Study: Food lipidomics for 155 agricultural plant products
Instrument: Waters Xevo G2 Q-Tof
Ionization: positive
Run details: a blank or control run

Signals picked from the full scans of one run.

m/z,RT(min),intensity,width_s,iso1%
392.283,6.00,3.8e2,3,-
450.358,6.00,4.5e2,1,-
185.121,6.01,4.3e2,3,-
251.185,6.01,3.0e2,2,-
198.164,6.01,2.7e2,3,-
698.234,6.01,2.9e2,2,-
129.102,6.01,2.6e2,7,-
156.138,6.02,3.9e2,2,-
338.345,6.03,3.8e2,2,-
206.154,6.03,3.1e2,2,-
151.125,6.03,2.8e2,5,-
371.306,6.03,2.6e2,2,-
279.095,6.03,2.6e2,5,-
301.213,6.03,5.3e2,3,-
207.168,6.03,2.3e2,2,-
419.323,6.03,2.7e2,3,-
413.270,6.03,2.4e2,2,-
700.257,6.04,4.9e2,2,-
251.178,6.04,2.2e2,3,-
171.131,6.04,4.1e2,1,-
199.004,6.05,3.3e2,2,-
111.093,6.05,3.9e2,2,-
338.340,6.06,4.9e2,3,-
156.116,6.06,4.0e2,2,-
151.120,6.06,3.1e2,3,-
199.168,6.06,3.8e2,6,-
125.103,6.06,2.7e2,3,-
155.115,6.07,4.3e2,4,-
698.257,6.08,4.0e2,2,-
195.122,6.08,3.3e2,2,-
207.163,6.09,2.4e2,3,-
251.181,6.09,2.6e2,3,-
519.304,6.10,4.0e2,1,-
155.121,6.10,5.5e2,2,-
327.079,6.10,2.6e2,1,-
183.148,6.11,3.4e2,3,-
285.210,6.11,2.2e2,2,-
139.124,6.11,5.8e2,2,-
158.153,6.11,2.2e2,2,-
209.087,6.11,1.9e2,2,-
413.262,6.12,3.0e2,4,-
167.029,6.12,5.6e2,2,-
436.336,6.12,2.2e2,2,-
206.158,6.13,4.8e2,2,-
279.092,6.13,3.6e2,3,-
279.159,6.13,4.0e2,2,-
185.079,6.13,2.1e2,2,-
427.373,6.14,6.0e2,2,-
519.301,6.15,5.3e2,2,-
207.159,6.15,3.2e2,3,-
251.189,6.15,3.1e2,2,-
392.286,6.15,6.5e2,1,-
199.174,6.15,3.1e2,2,-
128.105,6.16,3.9e2,2,-
167.036,6.18,6.3e2,4,-
255.236,6.18,2.3e2,3,-
198.158,6.18,2.2e2,2,-
142.125,6.18,2.6e2,6,-
172.150,6.18,2.1e2,1,-
199.170,6.19,2.6e2,1,-
241.205,6.19,2.6e2,3,-
371.315,6.19,2.1e2,1,-
251.121,6.19,3.6e2,1,-
125.108,6.19,2.5e2,4,-
419.322,6.19,2.2e2,2,-
129.103,6.20,4.0e2,5,-
185.080,6.20,2.4e2,2,-
413.266,6.20,2.5e2,5,-
183.151,6.21,4.4e2,4,-
872.554,6.21,3.1e2,2,-
291.189,6.21,2.2e2,2,-
206.152,6.21,2.0e2,1,-
167.032,6.22,4.4e2,2,-
427.381,6.22,3.9e2,3,-
151.119,6.22,2.9e2,4,-
198.160,6.22,2.3e2,2,-
199.167,6.22,3.3e2,4,-
171.149,6.23,6.0e2,2,-
279.160,6.23,3.9e2,3,-
251.131,6.23,2.0e2,2,-
207.155,6.23,4.9e2,1,-
158.155,6.23,4.8e2,1,-
517.298,6.23,3.6e2,3,-
183.148,6.23,3.5e2,4,-
427.372,6.24,5.5e2,3,-
156.141,6.24,4.7e2,1,-
872.594,6.24,3.3e2,5,-
237.113,6.24,2.0e2,2,-
301.221,6.25,5.2e2,3,-
125.108,6.25,2.5e2,4,-
142.127,6.25,2.3e2,1,-
171.142,6.25,6.3e2,2,-
863.697,6.26,4.0e2,3,-
251.158,6.26,2.1e2,2,-
871.569,6.27,6.2e2,6,-
450.361,6.27,2.4e2,2,-
392.287,6.27,5.4e2,2,-
237.183,6.28,5.1e2,2,-
183.140,6.28,4.1e2,2,-
183.150,6.29,3.3e2,2,-
197.169,6.29,3.0e2,2,-
199.164,6.30,5.1e2,2,-
142.124,6.30,2.4e2,2,-
215.023,6.30,2.1e2,5,-
195.124,6.30,3.1e2,2,-
872.581,6.30,4.2e2,5,-
139.123,6.30,3.8e2,1,-
167.037,6.31,4.9e2,2,-
151.124,6.31,4.8e2,3,-
207.159,6.31,5.6e2,2,-
237.189,6.31,3.1e2,2,-
156.138,6.32,2.6e2,2,-
151.122,6.33,3.8e2,2,-
315.246,6.33,2.1e2,3,-
450.354,6.34,4.7e2,2,-
413.263,6.34,2.3e2,2,-
183.149,6.34,5.9e2,3,-
165.101,6.35,2.2e2,2,-
199.001,6.36,2.3e2,3,-
149.937,6.36,4.2e2,2,-
128.107,6.36,3.8e2,2,-
199.177,6.36,2.5e2,2,-
872.573,6.37,2.0e2,2,-
338.350,6.37,3.0e2,2,-
219.177,6.37,2.8e2,2,-
519.286,6.37,2.5e2,2,-
251.186,6.37,3.4e2,2,-
219.170,6.37,3.3e2,2,-
199.167,6.37,2.4e2,2,-
171.146,6.38,5.5e2,2,-
129.105,6.38,3.5e2,1,-
139.121,6.39,4.1e2,2,-
151.126,6.39,3.0e2,3,-
873.244,6.39,2.2e2,2,-
301.217,6.40,6.0e2,3,-
149.923,6.40,5.8e2,2,-
450.351,6.40,2.8e2,1,-
427.376,6.40,5.9e2,4,-
392.288,6.40,5.8e2,9,-
158.153,6.40,3.8e2,5,-
151.123,6.40,3.1e2,3,-
872.552,6.41,3.6e2,2,-
690.499,6.41,2.2e2,2,-
142.122,6.41,3.9e2,2,-
413.261,6.41,2.1e2,2,-
125.105,6.42,3.8e2,2,-
139.118,6.43,3.6e2,2,-
302.224,6.43,2.2e2,2,-
338.341,6.43,4.3e2,2,-
217.105,6.43,2.5e2,3,-
171.133,6.43,2.9e2,2,-
413.272,6.43,2.6e2,8,-
835.258,6.44,3.8e2,2,-
171.138,6.44,2.3e2,2,-
872.578,6.44,2.0e2,3,-
129.104,6.44,4.4e2,4,-
155.117,6.45,4.2e2,2,-
301.220,6.45,4.2e2,3,-
219.176,6.45,2.0e2,3,-
871.573,6.45,3.5e2,2,-
265.146,6.45,3.1e2,3,-
835.229,6.45,2.7e2,2,-
142.124,6.45,2.3e2,3,-
449.337,6.46,2.1e2,2,-
217.109,6.46,2.1e2,3,-
185.119,6.46,2.5e2,2,-
114.093,6.47,2.6e2,2,-
237.182,6.47,2.5e2,2,-
139.125,6.48,4.0e2,6,-
338.345,6.49,4.8e2,2,-
279.160,6.49,6.1e2,5,-
427.385,6.49,5.8e2,3,-
139.122,6.49,6.5e2,2,-
171.153,6.49,5.9e2,2,-
111.090,6.50,2.1e2,1,-
450.360,6.50,4.5e2,2,-
129.101,6.51,4.9e2,2,-
142.123,6.51,3.3e2,3,-
392.288,6.51,4.9e2,5,-
156.115,6.51,3.5e2,3,-
171.134,6.51,3.1e2,2,-
155.118,6.51,2.4e2,6,-
237.107,6.53,2.3e2,2,-
427.387,6.53,3.1e2,2,-
315.248,6.53,2.8e2,1,-
436.341,6.53,2.0e2,4,-
195.127,6.54,3.7e2,1,-
151.127,6.54,2.9e2,2,-
726.688,6.54,2.5e2,2,-
427.365,6.55,3.4e2,2,-
301.213,6.56,3.5e2,4,-
392.294,6.56,3.4e2,2,-
237.185,6.56,2.4e2,2,-
338.341,6.56,3.5e2,1,-
206.160,6.56,1.9e2,2,-
183.150,6.57,6.3e2,2,-
271.274,6.58,3.0e2,2,-
209.085,6.58,2.5e2,3,-
773.258,6.58,5.7e2,3,-
205.075,6.58,2.8e2,2,-
153.127,6.58,2.4e2,2,-
234.051,6.59,3.8e2,1,-
413.268,6.59,2.5e2,2,-
392.288,6.59,6.1e2,3,-
167.037,6.59,3.5e2,2,-
519.295,6.59,3.5e2,2,-
157.133,6.59,2.3e2,1,-
209.076,6.60,2.2e2,4,-
213.145,6.60,3.1e2,3,-
419.325,6.61,2.0e2,2,-
207.163,6.61,4.7e2,2,-
151.114,6.61,2.0e2,2,-
199.169,6.62,4.7e2,6,-
209.082,6.62,3.3e2,1,-
167.031,6.62,5.4e2,4,-
153.141,6.62,2.1e2,1,-
158.156,6.63,2.9e2,2,-
171.141,6.63,2.8e2,2,-
139.123,6.63,6.4e2,3,-
427.377,6.63,4.7e2,1,-
171.129,6.63,2.7e2,4,-
251.190,6.64,2.7e2,3,-
217.107,6.64,2.6e2,6,-
392.295,6.65,4.0e2,3,-
219.174,6.66,3.2e2,2,-
413.261,6.66,2.2e2,2,-
285.208,6.66,2.2e2,1,-
279.163,6.66,5.4e2,7,-
419.310,6.66,2.1e2,4,-
427.372,6.67,5.4e2,2,38
279.153,6.67,4.8e2,3,-
338.330,6.67,4.2e2,1,-
128.106,6.67,4.1e2,4,-
151.122,6.67,5.1e2,2,-
517.295,6.67,2.0e2,4,-
167.034,6.67,5.9e2,3,-
129.102,6.67,5.1e2,2,-
209.080,6.67,2.9e2,2,-
436.337,6.67,2.6e2,2,-
199.173,6.67,2.6e2,4,-
155.117,6.68,3.5e2,3,-
188.201,6.68,2.8e2,2,-
156.139,6.68,2.6e2,2,-
111.094,6.68,2.1e2,2,-
183.148,6.69,5.8e2,5,-
128.110,6.69,3.6e2,2,-
142.127,6.69,2.8e2,2,-
327.076,6.69,2.2e2,2,-
111.117,6.70,2.4e2,3,-
251.192,6.70,2.2e2,3,-
130.053,6.70,2.0e2,3,-
302.220,6.70,4.4e2,1,-
392.286,6.70,4.3e2,3,-
198.157,6.70,2.4e2,2,-
156.114,6.70,2.3e2,1,-
872.574,6.70,2.1e2,4,-
129.106,6.71,4.2e2,2,-
155.122,6.71,2.2e2,2,-
158.153,6.71,3.7e2,2,-
125.103,6.71,5.1e2,1,-
427.366,6.71,5.0e2,1,-
139.125,6.72,3.1e2,3,-
450.359,6.73,4.7e2,2,-
155.117,6.73,2.8e2,2,-
371.313,6.73,2.5e2,2,-
153.130,6.74,3.7e2,2,-
271.270,6.74,2.0e2,2,-
125.107,6.75,3.5e2,3,-
302.227,6.75,2.5e2,1,-
187.109,6.76,2.7e2,2,-
151.117,6.76,3.7e2,2,-
158.155,6.76,3.7e2,2,-
872.572,6.76,2.5e2,1,-
128.107,6.77,5.2e2,6,-
279.157,6.77,4.8e2,11,-
111.117,6.77,3.1e2,2,-
191.075,6.77,2.8e2,2,-
427.384,6.77,5.4e2,4,-
129.102,6.77,3.2e2,2,-
688.499,6.77,3.0e2,1,-
139.122,6.77,4.9e2,2,-
155.118,6.77,3.3e2,1,-
128.110,6.78,3.6e2,2,-
129.094,6.79,3.6e2,2,-
393.291,6.79,3.6e2,2,-
111.090,6.79,2.4e2,3,-
137.106,6.79,2.2e2,3,-
167.034,6.79,6.6e2,10,-
209.086,6.79,3.2e2,2,-
169.142,6.79,2.5e2,2,-
156.114,6.79,2.0e2,2,-
413.273,6.80,4.6e2,1,-
517.290,6.80,2.5e2,4,-
207.159,6.80,5.0e2,5,-
195.118,6.80,3.4e2,2,-
217.106,6.80,2.7e2,2,-
714.522,6.80,2.9e2,1,-
199.179,6.81,2.5e2,2,-
167.038,6.81,4.3e2,2,-
111.092,6.81,3.7e2,2,-
279.099,6.82,4.0e2,2,-
209.079,6.83,4.1e2,2,-
151.125,6.83,2.8e2,7,-
301.217,6.83,4.9e2,5,-
309.223,6.83,2.0e2,2,-
450.353,6.83,3.8e2,3,-
129.099,6.83,2.5e2,3,-
155.113,6.84,3.5e2,1,-
139.126,6.84,2.9e2,2,-
219.175,6.84,2.9e2,1,-
155.079,6.84,2.4e2,2,-
195.122,6.85,2.7e2,2,-
207.153,6.85,2.6e2,2,-
142.125,6.85,2.3e2,3,-
111.085,6.86,3.2e2,2,-
251.124,6.86,3.0e2,2,-
948.293,6.86,3.0e2,3,-
129.103,6.87,3.8e2,6,-
910.256,6.87,3.0e2,2,-
228.193,6.87,3.1e2,1,-
165.140,6.87,3.2e2,2,-
158.153,6.87,2.4e2,2,-
413.260,6.87,2.2e2,1,-
413.249,6.88,6.1e2,1,-
279.089,6.88,3.0e2,1,-
198.161,6.88,2.9e2,1,-
392.290,6.89,6.0e2,9,-
156.140,6.90,3.1e2,3,-
338.342,6.90,6.0e2,1,-
301.211,6.90,3.9e2,2,-
139.121,6.90,4.1e2,2,-
450.363,6.91,5.0e2,2,-
419.310,6.91,4.0e2,3,-
139.040,6.91,3.1e2,2,-
206.154,6.91,2.6e2,4,-
909.264,6.92,6.1e2,2,-
155.120,6.92,3.1e2,2,-
209.084,6.92,3.0e2,1,-
392.299,6.93,6.7e2,4,-
251.122,6.93,3.2e2,2,-
151.125,6.93,3.7e2,2,-
118.086,6.93,3.4e2,2,-
209.081,6.94,5.0e2,2,-
419.319,6.94,3.1e2,6,-
338.351,6.94,3.0e2,2,-
371.318,6.94,2.4e2,2,-
392.281,6.94,4.8e2,2,-
125.106,6.94,3.2e2,3,-
413.267,6.94,2.9e2,2,-
167.037,6.95,4.1e2,3,-
519.308,6.95,2.3e2,2,-
158.155,6.95,1.9e2,3,-
754.734,6.95,2.5e2,2,-
128.107,6.96,3.4e2,4,-
199.168,6.96,3.3e2,6,-
279.157,6.96,5.7e2,4,-
850.285,6.97,5.2e2,2,-
129.106,6.97,3.6e2,4,-
171.131,6.97,2.0e2,3,-
251.127,6.98,2.2e2,1,-
199.174,6.98,2.0e2,2,-
156.136,6.98,2.0e2,4,-
427.377,6.98,6.6e2,12,-
183.148,6.99,5.7e2,2,-
125.110,6.99,2.2e2,4,-
155.118,7.00,3.4e2,2,-
339.347,7.00,2.3e2,3,-
251.196,7.00,2.5e2,2,-
724.712,7.00,3.7e2,2,-
251.166,7.00,2.7e2,3,-
185.123,7.00,2.2e2,3,-
234.060,7.02,4.4e2,2,-
338.340,7.02,5.4e2,5,-
215.026,7.02,2.4e2,2,-
171.149,7.03,6.7e2,2,-
301.212,7.03,4.3e2,2,-
265.146,7.03,3.0e2,2,-
413.273,7.03,2.1e2,3,-
158.154,7.03,3.3e2,2,-
209.077,7.03,2.4e2,6,-
155.113,7.03,2.2e2,2,-
142.123,7.04,2.5e2,3,-
191.063,7.05,2.2e2,2,-
251.184,7.05,3.3e2,2,-
165.138,7.05,2.2e2,2,-
167.034,7.06,4.7e2,8,-
171.150,7.07,6.6e2,2,-
285.223,7.07,6.1e2,2,-
450.351,7.07,3.1e2,3,-
170.156,7.07,2.4e2,3,-
209.090,7.08,3.7e2,3,-
163.128,7.08,2.0e2,2,-
179.107,7.08,2.5e2,2,-
195.122,7.08,5.4e2,2,-
125.103,7.08,4.0e2,3,-
449.355,7.08,2.2e2,2,-
128.106,7.09,4.2e2,3,-
413.262,7.09,3.2e2,1,-
177.059,7.09,2.1e2,2,-
392.285,7.09,6.0e2,4,-
